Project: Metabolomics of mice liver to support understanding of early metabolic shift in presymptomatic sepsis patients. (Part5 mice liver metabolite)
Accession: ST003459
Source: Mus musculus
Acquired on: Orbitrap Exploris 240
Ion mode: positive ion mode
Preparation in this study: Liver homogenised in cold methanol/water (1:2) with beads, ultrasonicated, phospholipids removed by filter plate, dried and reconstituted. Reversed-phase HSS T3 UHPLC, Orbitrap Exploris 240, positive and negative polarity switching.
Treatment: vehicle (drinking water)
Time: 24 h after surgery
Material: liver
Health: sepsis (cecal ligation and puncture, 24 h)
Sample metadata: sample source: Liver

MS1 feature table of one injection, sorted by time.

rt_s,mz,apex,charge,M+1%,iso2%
277,90.055,6.4e5,-,-,-
277,350.181,5.8e5,1,19,-
277,219.097,3.0e5,-,-,-
277,130.050,2.5e5,-,-,-
277,217.118,2.5e5,-,-,-
277,241.080,2.1e5,-,-,-
277,150.058,2.1e5,1,13,-
277,292.143,1.3e5,-,-,-
277,201.087,1.1e5,-,-,-
278,222.656,1.2e5,-,-,-
278,248.653,1.0e5,-,-,-
278,232.129,4.5e5,-,-,-
278,215.103,3.9e5,-,-,-
278,278.117,3.7e5,-,-,-
278,214.119,3.5e5,-,-,-
279,247.129,1.1e6,-,-,-
279,132.958,6.8e5,-,-,-
279,268.500,2.8e5,-,-,-
279,86.060,2.1e5,-,-,-
279,402.246,1.5e5,-,-,-
279,136.062,9.8e4,-,-,-
280,338.075,9.7e5,-,-,-
280,112.051,3.1e5,-,-,-
280,196.181,2.3e5,-,-,-
280,210.112,1.7e5,-,-,-
281,495.256,1.5e5,-,-,-
281,282.142,1.1e5,-,-,-
281,383.138,9.6e4,-,-,-
281,204.134,6.1e5,-,-,-
282,359.204,3.9e5,-,-,-
282,252.123,1.8e5,1,23,-
282,303.166,1.3e5,-,-,-
283,117.959,1.0e6,-,-,-
283,124.053,1.0e6,1,8,-
283,119.959,1.6e5,-,-,-
283,159.013,1.1e5,-,-,-
283,260.197,6.0e5,1,10,-
283,202.004,2.5e5,-,-,-
283,345.028,2.4e5,-,-,-
283,347.028,2.3e5,-,-,-
283,79.042,2.3e5,-,-,-
283,222.980,2.0e5,-,-,-
283,96.044,1.7e5,-,-,-
283,145.037,1.6e5,-,-,-
283,250.144,1.6e5,1,20,-
283,240.991,1.3e5,-,-,-
283,203.103,1.2e5,-,-,-
283,368.910,1.1e5,-,-,-
283,386.921,1.0e5,-,-,-
283,496.261,9.8e4,-,-,-
283,172.170,8.8e4,-,-,-
284,215.139,9.2e5,1,9,-
284,204.002,9.6e4,-,-,-
285,294.181,8.9e5,1,18,-
285,251.106,3.3e5,-,-,-
285,86.096,3.1e5,-,-,-
285,374.240,2.1e5,-,-,-
285,258.174,1.2e5,-,-,-
285,269.161,2.4e5,-,-,-
285,271.140,1.9e5,-,-,-
286,159.065,2.1e5,-,-,-
286,500.319,1.8e5,-,-,-
286,158.154,1.7e5,-,-,-
286,219.136,8.7e4,-,-,-
287,118.086,1.0e6,-,-,-
287,300.084,5.3e5,-,-,-
287,211.033,3.9e5,-,-,-
287,377.197,3.8e5,-,-,-
287,286.187,3.0e5,-,-,-
287,443.801,2.4e5,2,53,-
287,324.195,1.0e5,-,-,-
287,265.182,9.4e4,-,-,-
287,303.145,8.9e5,1,18,-
287,233.113,4.9e5,-,-,-
287,202.107,1.7e5,-,-,-
287,166.072,1.7e5,-,-,-
287,427.230,1.7e5,-,-,-
288,339.059,1.1e6,-,-,-
288,97.028,1.8e5,-,-,-
288,112.051,1.3e5,-,-,-
288,177.076,9.9e4,-,-,-
288,227.032,8.8e4,-,-,-
289,236.128,3.3e5,1,14,-
289,72.044,2.9e5,-,-,-
289,114.055,2.6e5,-,-,-
289,126.066,2.0e5,-,-,-
289,290.135,1.8e5,-,-,-
289,407.207,1.2e5,-,-,-
289,488.264,9.8e4,-,-,-
290,408.711,4.9e5,2,40,-
290,245.161,4.2e5,-,-,-
290,261.661,2.2e5,2,31,-
290,264.101,1.6e5,-,-,-
290,156.138,1.8e5,-,-,-
291,238.093,3.6e5,-,-,-
291,215.103,2.8e5,-,-,-
291,416.262,1.3e5,-,-,-
291,217.068,9.6e4,-,-,-
292,318.177,1.8e5,-,-,-
292,222.656,1.4e5,-,-,-
293,252.159,9.4e5,1,15,-
293,205.118,6.3e5,1,9,-
293,407.251,1.6e5,-,-,-
293,129.055,9.0e4,-,-,-
294,217.057,9.0e5,-,-,-
294,174.051,7.0e5,-,-,-
294,254.038,5.6e5,-,-,-
294,287.039,4.0e5,-,-,-
294,172.133,2.4e5,-,-,-
294,217.118,2.4e5,-,-,-
294,345.225,1.5e5,-,-,-
295,164.057,5.7e5,-,-,-
295,457.277,1.7e5,-,-,-
295,359.240,1.6e5,-,-,-
295,186.039,1.0e5,-,-,-
296,251.064,6.3e5,-,-,-
296,113.035,3.0e5,-,-,-
296,165.041,2.8e5,-,-,-
296,451.738,9.5e4,-,-,-
296,260.197,1.0e6,1,12,-
296,154.050,9.5e5,-,-,-
296,175.048,5.8e5,-,-,-
296,168.066,2.7e5,-,-,-
296,238.144,2.7e5,-,-,-
296,117.055,1.3e5,-,-,-
297,356.745,9.2e5,2,40,-
297,253.118,4.0e5,-,-,-
297,291.672,2.6e5,2,25,-
297,430.241,1.0e5,-,-,-
298,320.170,9.2e5,1,15,-
298,178.123,1.1e5,-,-,-
298,112.051,1.0e5,-,-,-
298,176.092,5.3e5,-,-,-
298,482.236,3.6e5,-,-,-
298,74.060,2.5e5,-,-,-
298,231.134,2.1e5,-,-,-
298,144.066,1.8e5,-,-,-
299,445.241,5.9e5,3,69,-
299,131.070,2.6e5,-,-,-
299,154.086,2.1e5,-,-,-
299,667.358,2.0e5,2,84,-
299,240.650,1.2e5,-,-,-
300,86.096,8.6e5,-,-,-
300,117.959,8.5e5,-,-,-
300,80.049,7.6e5,-,-,-
300,239.103,7.1e5,-,-,-
300,244.129,2.4e5,-,-,-
300,385.129,2.1e5,-,-,-
300,478.108,1.9e5,-,-,-
300,655.170,9.0e4,-,-,-
300,136.076,8.9e4,-,-,-
301,322.107,8.3e5,-,-,-
301,139.050,4.0e5,-,-,-
301,263.124,1.8e5,-,-,-
301,246.206,1.1e5,-,-,-
301,140.034,1.0e5,-,-,-
301,268.104,7.7e5,1,11,-
301,340.198,9.0e4,-,-,-
302,253.505,5.1e5,3,42,-
302,257.113,1.9e5,-,-,-
302,436.272,1.7e5,-,-,-
303,276.144,8.5e5,-,-,-
303,446.272,5.1e5,-,-,-
303,444.229,2.9e5,2,36,-
303,359.240,2.0e5,-,-,-
303,387.271,1.7e5,-,-,-
303,374.719,9.6e4,-,-,-
303,117.959,9.5e5,-,-,-
303,575.125,6.2e5,-,-,-
303,138.043,5.2e5,-,-,-
303,599.090,4.1e5,1,22,50
303,369.013,3.6e5,-,-,-
303,129.054,3.3e5,-,-,-
303,313.125,2.6e5,-,-,-
303,459.267,1.8e5,-,-,-
303,187.108,1.2e5,-,-,-
303,457.154,1.2e5,-,-,-
304,310.176,7.3e5,1,15,3
304,147.076,1.5e5,-,-,-
304,258.145,1.4e5,-,-,-
304,201.087,1.2e5,-,-,-
304,375.235,9.2e4,-,-,-
304,159.028,8.8e4,-,-,-
305,288.144,3.0e5,-,-,-
305,201.123,2.9e5,-,-,-
305,274.176,2.8e5,1,13,-
305,217.118,2.8e5,-,-,-
305,417.246,1.8e5,-,-,-
305,542.623,1.4e5,-,-,-
305,223.118,9.8e5,1,12,-
305,627.175,6.5e5,1,28,-
305,245.100,4.5e5,1,9,-
305,345.225,1.8e5,-,-,-
305,273.171,1.3e5,-,-,-
305,348.036,1.0e5,-,-,-
306,222.079,3.6e5,-,-,-
306,269.113,2.5e5,-,-,-
306,315.089,1.7e5,-,-,-
306,359.265,1.4e5,-,-,-
306,240.144,1.1e5,-,-,-
306,333.156,9.3e4,-,-,-
307,411.235,6.0e5,-,-,-
307,326.182,4.4e5,-,-,-
307,284.099,3.5e5,1,11,-
307,152.057,3.1e5,-,-,-
307,199.180,2.4e5,1,12,-
307,186.112,1.3e5,-,-,-
307,189.123,7.3e5,-,-,-
307,490.599,2.1e5,3,64,-
307,284.124,1.7e5,-,-,-
307,302.135,1.7e5,-,-,-
307,331.234,1.4e5,-,-,-
307,331.198,1.3e5,-,-,-
307,342.127,1.0e5,-,-,-
307,246.206,9.7e4,-,-,-
307,320.145,8.9e4,-,-,-
308,86.096,9.0e5,-,-,-
308,401.214,3.8e5,1,15,-
308,508.288,3.3e5,1,35,-
308,347.229,3.3e5,-,-,-
308,221.642,2.9e5,-,-,-
308,471.592,1.5e5,3,60,-
308,207.080,1.2e5,-,-,-
308,225.121,9.4e4,-,-,-
309,89.060,6.3e5,-,-,-
309,332.170,4.8e5,-,-,-
309,246.145,4.1e5,-,-,-
309,280.129,3.0e5,-,-,-
309,173.078,1.7e5,-,-,-
309,168.123,1.3e5,-,-,-
309,133.086,1.3e5,-,-,-
309,409.219,9.9e4,-,-,-
309,187.144,8.9e4,-,-,-
309,241.118,3.1e5,-,-,-
309,258.145,2.2e5,-,-,-
309,240.134,2.1e5,-,-,-
309,346.091,2.0e5,-,-,-
309,317.218,1.7e5,-,-,-
309,296.124,1.6e5,-,-,-
309,261.144,1.4e5,-,-,-
309,496.927,1.2e5,3,78,-
309,538.127,1.2e5,-,-,-
309,520.310,1.0e5,-,-,-
310,330.201,1.8e5,-,-,-
310,264.873,1.6e5,-,-,-
310,259.129,1.4e5,-,-,-
310,265.182,1.3e5,-,-,-
310,318.166,9.0e4,-,-,-
311,275.075,1.1e6,-,-,-
311,292.169,3.8e5,-,-,-
311,236.128,2.9e5,1,14,-
311,291.049,2.8e5,-,-,-
311,90.055,2.6e5,-,-,-
311,499.287,2.4e5,-,-,-
311,159.028,1.6e5,-,-,-
311,332.145,1.3e5,-,-,-
311,215.660,9.5e4,-,-,-
311,217.118,8.7e4,-,-,-
312,166.050,5.7e5,-,-,-
312,253.118,4.8e5,-,-,-
312,243.183,3.9e5,-,-,-
312,271.092,3.8e5,-,-,-
312,595.783,2.5e5,-,-,-
312,485.358,1.9e5,-,-,-
312,293.074,1.2e5,-,-,-
312,215.103,9.0e4,-,-,-
312,400.201,3.2e5,2,39,-
312,99.044,2.4e5,-,-,-
312,452.617,2.2e5,-,-,-
312,334.690,2.1e5,2,33,-
312,387.271,1.3e5,-,-,-
313,359.240,5.2e5,1,19,10
313,244.191,3.5e5,-,-,-
313,556.309,2.2e5,-,-,-
313,535.218,1.3e5,-,-,-
313,388.219,8.7e4,-,-,-
314,208.133,1.1e6,1,13,-
314,276.144,2.9e5,-,-,-
314,293.113,1.6e5,-,-,-
314,292.129,1.4e5,-,-,-
314,392.264,1.3e5,-,-,-
314,351.203,1.2e5,-,-,-
314,331.234,1.1e5,-,-,-
314,72.081,1.1e6,1,5,-
314,211.105,7.6e5,-,-,-
314,86.096,6.6e5,-,-,-
314,510.770,9.1e4,-,-,-
315,823.921,5.3e5,2,88,-
315,152.057,4.9e5,-,-,-
315,160.076,3.1e5,-,-,-
315,567.590,1.7e5,3,78,-
315,548.804,1.3e5,-,-,-
315,268.104,1.2e5,-,-,-
315,544.320,1.2e5,-,-,-
315,239.648,9.1e4,-,-,-
316,219.134,1.0e6,-,-,-
316,260.161,2.7e5,-,-,-
316,283.129,2.5e5,-,-,-
316,415.719,2.2e5,-,-,-
316,241.116,1.4e5,-,-,-
316,120.066,1.4e5,-,-,-
316,324.192,1.3e5,-,-,-
316,282.142,1.3e5,-,-,-
317,165.031,2.5e5,-,-,-
317,432.257,1.6e5,-,-,-
317,540.179,1.4e5,-,-,-
317,171.113,1.2e5,-,-,-
317,260.197,6.0e5,-,-,-
317,359.240,4.6e5,-,-,-
317,413.138,2.3e5,-,-,-
317,283.176,2.0e5,-,-,-
317,462.220,1.8e5,-,-,-
317,551.312,9.1e4,-,-,-
318,240.102,2.6e5,-,-,-
318,867.438,2.3e5,2,78,-
318,333.192,2.0e5,-,-,-
318,346.197,1.7e5,-,-,-
318,120.081,1.1e5,-,-,-
318,557.968,1.1e5,-,-,-
318,596.600,1.0e5,3,86,-
318,431.225,9.7e4,-,-,-
319,132.102,9.0e5,-,-,-
319,235.111,8.7e5,-,-,-
319,488.283,2.5e5,-,-,-
319,392.203,1.7e5,3,63,-
319,239.137,1.3e5,-,-,-
319,463.625,1.3e5,3,68,-
319,387.272,1.3e5,-,-,-
319,229.663,9.5e4,-,-,-
319,320.175,6.6e5,-,-,-
319,245.150,2.4e5,-,-,-
319,402.246,1.7e5,-,-,-
319,209.092,9.7e4,-,-,-
319,114.066,9.0e4,-,-,-
320,323.039,1.1e6,1,10,-
320,192.138,9.1e5,1,11,-
320,501.230,6.4e5,-,-,-
320,133.050,5.8e5,-,-,-
320,569.159,5.3e5,-,-,-
320,69.045,5.1e5,-,-,-
320,136.014,2.8e5,-,-,-
320,154.025,2.7e5,-,-,-
320,193.132,2.3e5,-,-,-
320,302.196,2.2e5,-,-,-
320,154.038,2.0e5,-,-,-
320,385.008,1.7e5,-,-,-
320,329.120,1.4e5,-,-,-
320,480.282,1.3e5,-,-,-
320,262.165,1.1e5,-,-,-
320,385.256,9.9e4,-,-,-
320,430.278,9.4e4,-,-,-
321,297.108,2.6e5,-,-,-
321,316.126,1.3e5,-,-,-
321,115.039,1.2e5,-,-,-
321,451.266,8.6e4,-,-,-
321,294.145,1.0e6,1,14,-
321,235.658,5.3e5,2,22,-
321,201.123,4.9e5,-,-,-
321,279.134,3.3e5,-,-,-
321,363.753,2.9e5,2,42,-
321,331.204,2.2e5,-,-,-
321,432.224,2.2e5,1,25,-
321,470.309,1.5e5,-,-,-
321,311.124,1.4e5,-,-,-
322,352.198,9.9e5,1,15,-
322,441.251,4.5e5,2,51,-
322,114.091,3.0e5,-,-,-
322,389.170,1.2e5,-,-,-
323,303.145,5.9e5,1,16,-
323,373.219,5.6e5,-,-,-
323,250.144,2.6e5,1,17,-
323,591.655,1.3e5,3,94,-
323,368.549,1.2e5,-,-,-
323,552.320,1.2e5,-,-,-
323,416.262,1.1e5,-,-,-
323,276.181,8.9e4,-,-,-
323,294.181,6.4e5,-,-,-
323,332.170,3.1e5,-,-,-
323,150.055,2.1e5,-,-,-
323,403.220,1.3e5,-,-,-
323,572.648,1.1e5,3,102,-
323,183.076,9.2e4,-,-,-
324,276.108,1.7e5,-,-,-
324,590.294,9.4e4,-,-,-
324,101.060,8.9e4,-,-,-
325,485.359,8.9e5,1,27,-
325,411.745,1.7e5,-,-,-
325,407.229,9.1e4,-,-,-
325,144.066,5.0e5,-,-,-
325,76.039,2.5e5,-,-,-
325,146.081,2.3e5,-,-,-
325,278.117,2.2e5,-,-,-
325,282.142,1.7e5,-,-,-
326,494.746,4.6e5,2,52,-
326,167.082,4.3e5,-,-,-
326,74.096,3.6e5,-,-,-
326,235.111,2.2e5,-,-,-
327,104.053,9.9e5,-,-,-
327,117.959,7.1e5,-,-,-
327,334.186,7.0e5,-,-,-
